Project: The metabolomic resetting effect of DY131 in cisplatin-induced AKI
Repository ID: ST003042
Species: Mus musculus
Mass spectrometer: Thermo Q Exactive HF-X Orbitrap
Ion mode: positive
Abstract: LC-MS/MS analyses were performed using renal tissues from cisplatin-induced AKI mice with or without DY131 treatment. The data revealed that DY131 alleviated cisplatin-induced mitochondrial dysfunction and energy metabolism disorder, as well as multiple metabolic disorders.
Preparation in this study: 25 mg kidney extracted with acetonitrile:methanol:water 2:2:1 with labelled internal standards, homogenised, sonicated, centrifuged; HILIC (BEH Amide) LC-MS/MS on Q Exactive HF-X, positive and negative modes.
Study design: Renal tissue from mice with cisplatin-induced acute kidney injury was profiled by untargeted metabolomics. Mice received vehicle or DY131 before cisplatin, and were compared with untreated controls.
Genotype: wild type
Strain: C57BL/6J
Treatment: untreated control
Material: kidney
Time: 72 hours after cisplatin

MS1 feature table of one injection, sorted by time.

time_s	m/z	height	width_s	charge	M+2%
669	381.2	9.8e3	9	-	-
669	524.4	8.7e3	26	-	-
670	124.1	7.1e4	26	-	-
670	302.1	8.4e3	8	-	-
671	236.1	3.1e4	8	-	-
671	248.1	8.6e3	47	-	-
672	137.0	2.5e5	24	-	-
672	113.1	7.5e4	27	-	-
672	187.1	6.2e4	16	-	-
672	368.2	1.3e4	45	-	-
672	439.2	7.7e3	10	-	-
673	496.3	1.4e4	38	-	-
674	184.1	1.4e4	29	-	-
674	298.1	8.5e3	22	-	-
674	223.1	8.3e3	41	-	-
674	145.1	7.6e3	10	-	-
674	246.1	6.0e3	5	-	-
675	163.1	1.9e4	29	-	-
675	200.1	1.6e4	11	-	-
675	183.1	9.6e3	6	-	-
675	338.1	8.4e3	38	-	-
676	257.3	1.3e4	9	-	-
676	203.0	9.0e3	35	-	-
676	304.1	6.7e3	6	-	-
676	250.2	5.7e3	9	-	-
677	85.1	2.5e4	8	-	-
677	734.6	1.1e4	47	-	-
678	226.2	1.3e5	24	-	-
678	180.1	1.9e4	16	-	-
678	179.1	1.9e4	13	-	-
678	197.1	1.2e4	20	-	-
679	124.1	6.7e4	6	-	-
679	182.1	3.6e4	33	-	-
679	241.1	1.5e4	9	-	-
679	198.1	1.3e4	21	-	-
679	538.2	1.0e4	46	-	-
679	294.2	9.6e3	21	-	-
679	240.1	9.5e3	10	-	-
679	307.1	7.2e3	9	-	-
680	208.2	2.1e5	19	-	-
680	213.2	1.9e4	14	-	-
680	257.3	1.2e4	9	-	-
680	260.2	8.5e3	47	-	-
681	324.1	6.9e3	4	-	-
682	236.1	3.3e4	11	-	-
682	225.2	1.8e4	19	-	-
682	201.1	1.0e4	23	-	-
682	265.1	9.8e3	27	-	-
682	190.1	7.5e3	9	-	-
682	254.2	6.6e3	16	-	-
683	288.3	2.0e5	19	-	-
683	187.1	5.4e4	5	-	-
683	80.0	4.3e4	77	-	-
683	164.1	1.3e4	31	-	-
684	124.1	7.8e4	5	-	-
684	95.1	5.4e4	11	-	-
685	241.0	1.1e4	14	-	-
685	216.1	7.8e3	6	-	-
686	169.1	2.3e5	32	-	-
687	104.1	3.1e5	14	-	-
687	251.1	1.0e4	6	-	-
688	179.1	2.9e4	9	-	-
688	236.1	2.7e4	8	-	-
688	198.1	1.5e4	25	-	-
688	324.1	7.3e3	9	-	-
689	760.6	1.0e4	45	-	-
689	235.2	9.9e3	7	-	-
689	257.3	9.2e3	7	-	-
689	351.2	7.7e3	23	-	-
689	313.2	7.3e3	13	-	-
690	194.2	1.3e5	36	-	-
690	200.1	1.4e4	14	-	-
690	323.2	8.4e3	17	-	-
692	768.5	1.1e4	44	-	-
693	302.1	6.8e3	9	-	-
693	420.3	5.8e3	8	-	-
694	211.2	1.2e4	21	-	-
694	612.2	9.8e3	7	-	-
694	196.1	9.5e3	54	-	-
695	241.1	1.5e4	19	-	-
695	808.6	7.6e3	8	-	-
695	72.1	5.5e3	9	-	-
696	82.1	1.2e4	15	-	-
696	338.1	1.1e4	7	-	-
696	214.1	1.0e4	53	-	-
696	292.2	8.1e3	20	-	-
696	417.2	7.1e3	15	-	-
697	169.1	2.2e5	10	-	-
697	236.1	2.7e4	8	-	-
697	213.2	2.0e4	6	-	-
697	257.3	1.3e4	9	-	-
697	386.1	1.0e4	10	-	-
697	197.1	1.4e4	29	-	-
697	433.3	6.9e3	12	-	-
697	439.2	5.6e3	10	-	-
698	435.2	1.3e4	37	-	-
698	365.1	6.8e3	9	-	-
699	224.2	2.2e4	5	-	-
699	200.1	1.5e4	9	-	-
699	178.1	1.2e4	21	-	-
699	161.1	1.1e4	20	-	-
699	203.0	7.9e3	7	-	-
699	304.1	6.4e3	28	-	-
700	179.1	2.6e4	8	-	-
700	359.1	8.5e3	8	-	-
701	85.1	3.1e4	9	-	-
701	282.2	8.5e3	7	-	-
701	230.2	6.2e3	11	-	-
702	256.3	7.2e4	26	-	-
702	91.1	1.6e4	18	-	-
703	104.1	2.2e5	14	-	-
703	213.2	2.1e4	9	-	-
704	236.1	2.3e4	4	-	-
704	352.3	1.0e4	15	-	-
705	74.1	2.0e5	31	1	-
705	187.1	6.0e4	6	-	-
705	768.5	7.5e3	8	-	-
705	354.3	5.3e3	5	-	-
706	288.3	1.7e5	6	-	-
706	113.1	9.2e4	19	-	-
706	85.1	3.8e4	8	-	-
706	198.2	1.3e4	18	-	-
707	408.2	8.2e3	4	-	-
708	169.1	2.1e5	9	-	-
708	182.1	2.9e4	10	-	-
708	220.2	8.4e3	12	-	-
708	254.1	6.9e3	9	-	-
709	236.1	2.8e4	9	-	-
709	229.1	8.8e3	11	-	-
709	359.1	7.0e3	10	-	-
709	192.1	6.8e3	6	-	-
710	257.3	1.5e4	11	-	-
710	296.3	7.9e3	9	-	-
710	251.1	7.3e3	14	-	-
711	161.1	1.1e4	9	-	-
711	233.9	8.0e3	9	-	-
713	179.1	2.6e4	14	-	-
713	284.1	1.0e4	15	-	-
713	279.2	8.1e3	9	-	-
714	124.1	8.4e4	29	-	-
714	256.3	7.2e4	11	-	-
715	208.2	1.9e5	9	-	-
715	187.1	5.3e4	8	-	-
715	265.1	8.3e3	9	-	-
715	381.2	8.1e3	17	-	-
